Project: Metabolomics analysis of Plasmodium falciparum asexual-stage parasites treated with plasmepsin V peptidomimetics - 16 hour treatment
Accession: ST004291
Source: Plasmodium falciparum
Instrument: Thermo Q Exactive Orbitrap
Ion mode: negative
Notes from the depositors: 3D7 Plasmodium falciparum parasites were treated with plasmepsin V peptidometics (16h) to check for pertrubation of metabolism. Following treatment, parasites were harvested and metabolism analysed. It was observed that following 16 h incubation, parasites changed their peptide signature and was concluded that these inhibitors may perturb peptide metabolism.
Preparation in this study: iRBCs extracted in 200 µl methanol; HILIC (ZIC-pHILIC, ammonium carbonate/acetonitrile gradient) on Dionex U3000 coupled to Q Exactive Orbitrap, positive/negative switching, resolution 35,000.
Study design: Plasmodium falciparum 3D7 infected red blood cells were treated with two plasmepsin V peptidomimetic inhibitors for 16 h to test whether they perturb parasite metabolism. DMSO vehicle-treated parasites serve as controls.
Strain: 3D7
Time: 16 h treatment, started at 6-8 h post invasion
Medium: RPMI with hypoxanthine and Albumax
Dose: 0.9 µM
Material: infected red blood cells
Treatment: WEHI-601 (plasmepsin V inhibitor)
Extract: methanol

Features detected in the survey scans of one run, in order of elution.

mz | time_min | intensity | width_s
441.864 | 7.69 | 1.6e5 | 48
461.394 | 7.69 | 9.9e4 | 6
368.884 | 7.70 | 1.5e5 | 7
473.860 | 7.70 | 1.2e5 | 7
228.894 | 7.70 | 1.0e5 | 9
389.136 | 7.70 | 9.4e4 | 7
163.964 | 7.70 | 8.9e4 | 9
158.991 | 7.70 | 8.4e4 | 4
508.836 | 7.70 | 8.1e4 | 14
194.064 | 7.70 | 7.9e4 | 7
736.799 | 7.72 | 7.0e4 | 13
424.155 | 7.72 | 6.9e4 | 8
1089.635 | 7.72 | 6.6e4 | 4
442.864 | 7.74 | 1.2e5 | 26
177.023 | 7.74 | 1.2e5 | 6
864.728 | 7.74 | 8.1e4 | 22
188.925 | 7.75 | 1.5e5 | 89
188.911 | 7.75 | 1.3e5 | 9
122.977 | 7.77 | 1.2e5 | 9
590.815 | 7.78 | 2.5e5 | 95
303.909 | 7.78 | 1.3e5 | 10
860.048 | 7.78 | 1.2e5 | 7
537.832 | 7.78 | 1.1e5 | 10
666.782 | 7.78 | 7.6e4 | 6
230.936 | 7.80 | 3.5e5 | 105
348.888 | 7.80 | 2.0e5 | 34
402.872 | 7.80 | 2.0e5 | 96
767.418 | 7.80 | 1.3e5 | 11
187.109 | 7.80 | 1.3e5 | 21
866.717 | 7.80 | 1.1e5 | 6
686.281 | 7.80 | 1.0e5 | 10
895.368 | 7.80 | 9.7e4 | 9
256.236 | 7.80 | 8.3e4 | 9
335.900 | 7.81 | 3.5e5 | 99
314.900 | 7.81 | 3.3e5 | 67
654.789 | 7.81 | 2.6e5 | 39
211.574 | 7.81 | 1.9e5 | 10
705.800 | 7.81 | 7.7e4 | 11
825.730 | 7.83 | 1.9e5 | 116
610.825 | 7.83 | 1.7e5 | 13
146.980 | 7.83 | 9.9e4 | 14
469.140 | 7.83 | 9.5e4 | 10
207.139 | 7.83 | 8.0e4 | 7
379.890 | 7.83 | 7.7e4 | 15
652.817 | 7.83 | 5.7e4 | 12
1036.656 | 7.85 | 3.5e5 | 111
368.384 | 7.85 | 2.1e5 | 39
150.056 | 7.85 | 1.6e5 | 9
212.075 | 7.85 | 9.9e4 | 18
339.200 | 7.85 | 6.7e4 | 40
970.689 | 7.86 | 1.2e5 | 27
230.041 | 7.86 | 8.7e4 | 8
190.049 | 7.86 | 8.2e4 | 5
643.798 | 7.88 | 1.3e5 | 10
738.113 | 7.88 | 8.6e4 | 8
694.808 | 7.88 | 8.6e4 | 13
214.018 | 7.88 | 7.4e4 | 12
274.926 | 7.88 | 7.3e4 | 9
348.388 | 7.89 | 3.0e5 | 96
769.773 | 7.89 | 7.1e4 | 10
820.572 | 7.89 | 7.0e4 | 12
308.125 | 7.91 | 1.8e5 | 20
931.694 | 7.91 | 1.3e5 | 17
122.958 | 7.91 | 1.2e5 | 36
1071.978 | 7.91 | 9.5e4 | 11
100.979 | 7.91 | 8.9e4 | 9
1056.654 | 7.91 | 8.3e4 | 9
568.833 | 7.92 | 1.9e5 | 29
966.013 | 7.92 | 9.5e4 | 17
580.316 | 7.92 | 9.3e4 | 6
652.789 | 7.92 | 8.2e4 | 16
389.877 | 7.94 | 3.5e5 | 89
739.762 | 7.94 | 7.5e4 | 19
560.817 | 7.94 | 7.2e4 | 8
297.153 | 7.94 | 5.9e4 | 10
507.835 | 7.96 | 1.4e5 | 39
979.343 | 7.96 | 7.2e4 | 12
357.908 | 7.96 | 6.6e4 | 5
908.708 | 7.97 | 2.9e5 | 121
950.690 | 7.97 | 1.6e5 | 26
873.381 | 7.97 | 1.2e5 | 26
845.233 | 7.97 | 1.1e5 | 13
1142.619 | 7.97 | 1.1e5 | 17
944.022 | 7.97 | 1.0e5 | 8
298.190 | 7.97 | 8.5e4 | 8
686.781 | 7.97 | 7.6e4 | 12
601.806 | 7.99 | 1.9e5 | 39
122.977 | 7.99 | 1.1e5 | 8
1003.670 | 7.99 | 1.1e5 | 13
826.730 | 7.99 | 9.7e4 | 16
758.777 | 7.99 | 9.2e4 | 21
284.268 | 7.99 | 7.2e4 | 10
198.041 | 7.99 | 7.1e4 | 14
190.944 | 8.00 | 3.2e5 | 114
188.968 | 8.00 | 1.3e5 | 8
217.119 | 8.00 | 1.3e5 | 22
188.907 | 8.00 | 1.2e5 | 5
228.969 | 8.00 | 1.0e5 | 12
730.785 | 8.00 | 9.9e4 | 12
100.996 | 8.00 | 7.6e4 | 10
100.974 | 8.00 | 7.5e4 | 5
188.962 | 8.02 | 1.4e5 | 20
833.744 | 8.02 | 1.1e5 | 12
122.982 | 8.02 | 9.9e4 | 11
739.262 | 8.02 | 9.2e4 | 8
792.245 | 8.02 | 9.0e4 | 8
431.868 | 8.04 | 1.8e5 | 27
666.280 | 8.04 | 1.2e5 | 24
895.371 | 8.04 | 1.1e5 | 9
769.771 | 8.04 | 9.6e4 | 4
100.992 | 8.04 | 7.4e4 | 9
192.053 | 8.04 | 7.2e4 | 9
208.954 | 8.05 | 1.9e5 | 113
741.503 | 8.05 | 9.4e4 | 10
504.859 | 8.05 | 8.4e4 | 5
557.842 | 8.05 | 8.3e4 | 12
524.868 | 8.05 | 8.1e4 | 9
800.772 | 8.05 | 8.1e4 | 27
91.639 | 8.05 | 7.8e4 | 26
123.902 | 8.07 | 1.9e5 | 79
115.040 | 8.07 | 1.6e5 | 21
169.098 | 8.07 | 1.6e5 | 37
838.059 | 8.07 | 1.2e5 | 5
515.850 | 8.07 | 1.2e5 | 14
168.962 | 8.07 | 9.3e4 | 10
255.089 | 8.07 | 9.1e4 | 11
170.997 | 8.07 | 7.8e4 | 6
100.979 | 8.08 | 8.3e4 | 9
325.904 | 8.08 | 6.6e4 | 26
295.405 | 8.10 | 1.5e5 | 21
866.718 | 8.10 | 1.1e5 | 17
167.961 | 8.11 | 1.6e5 | 126
886.728 | 8.11 | 1.1e5 | 28
648.119 | 8.11 | 8.2e4 | 6
822.755 | 8.11 | 7.6e4 | 10
277.144 | 8.11 | 6.6e4 | 44
207.953 | 8.13 | 2.7e5 | 118
206.959 | 8.13 | 9.0e4 | 16
736.799 | 8.13 | 9.0e4 | 15
614.802 | 8.13 | 8.9e4 | 18
746.756 | 8.13 | 6.4e4 | 6
791.743 | 8.15 | 3.5e5 | 111
124.972 | 8.15 | 1.6e5 | 101
813.735 | 8.15 | 1.2e5 | 7
719.764 | 8.15 | 9.5e4 | 11
931.192 | 8.15 | 9.0e4 | 5
294.938 | 8.15 | 8.7e4 | 21
992.692 | 8.15 | 8.6e4 | 4
738.114 | 8.15 | 7.8e4 | 9
771.745 | 8.16 | 3.5e5 | 114
877.709 | 8.16 | 2.5e5 | 45
621.816 | 8.16 | 1.6e5 | 8
674.798 | 8.16 | 1.6e5 | 24
663.806 | 8.16 | 1.1e5 | 6
705.797 | 8.16 | 1.1e5 | 10
163.994 | 8.16 | 7.1e4 | 7
864.738 | 8.18 | 9.7e4 | 10
652.818 | 8.18 | 8.5e4 | 6
580.315 | 8.18 | 7.5e4 | 8
727.780 | 8.18 | 6.9e4 | 12
1037.655 | 8.18 | 6.4e4 | 8
401.370 | 8.19 | 2.5e5 | 110
983.674 | 8.19 | 1.9e5 | 50
314.918 | 8.19 | 1.2e5 | 43
560.316 | 8.21 | 1.0e5 | 9
485.854 | 8.21 | 8.2e4 | 7
332.013 | 8.22 | 1.2e5 | 11
100.978 | 8.22 | 8.7e4 | 14
1001.332 | 8.22 | 8.6e4 | 10
633.298 | 8.22 | 7.8e4 | 14
437.977 | 8.22 | 7.7e4 | 7
226.049 | 8.24 | 1.9e5 | 11
160.025 | 8.24 | 1.4e5 | 11
780.762 | 8.24 | 1.2e5 | 6
116.929 | 8.26 | 3.3e5 | 132
245.129 | 8.26 | 3.2e5 | 13
186.972 | 8.26 | 1.4e5 | 70
188.972 | 8.26 | 1.3e5 | 14
310.031 | 8.26 | 1.3e5 | 9
495.841 | 8.26 | 1.1e5 | 12
397.985 | 8.26 | 1.1e5 | 8
122.958 | 8.26 | 1.0e5 | 9
122.000 | 8.26 | 7.9e4 | 10
270.038 | 8.27 | 2.3e5 | 12
145.979 | 8.27 | 1.5e5 | 126
228.885 | 8.27 | 8.1e4 | 9
503.948 | 8.27 | 6.5e4 | 6
274.926 | 8.27 | 5.5e4 | 19
125.900 | 8.30 | 1.1e5 | 12
188.916 | 8.30 | 1.0e5 | 14
351.094 | 8.30 | 8.5e4 | 11
845.731 | 8.30 | 7.0e4 | 12
875.686 | 8.30 | 6.6e4 | 9
878.209 | 8.30 | 6.4e4 | 5
630.835 | 8.30 | 5.4e4 | 5
313.918 | 8.32 | 1.8e5 | 101
100.979 | 8.32 | 7.6e4 | 8
235.170 | 8.32 | 7.5e4 | 17
1098.656 | 8.33 | 1.6e5 | 5
1003.673 | 8.35 | 8.9e4 | 9
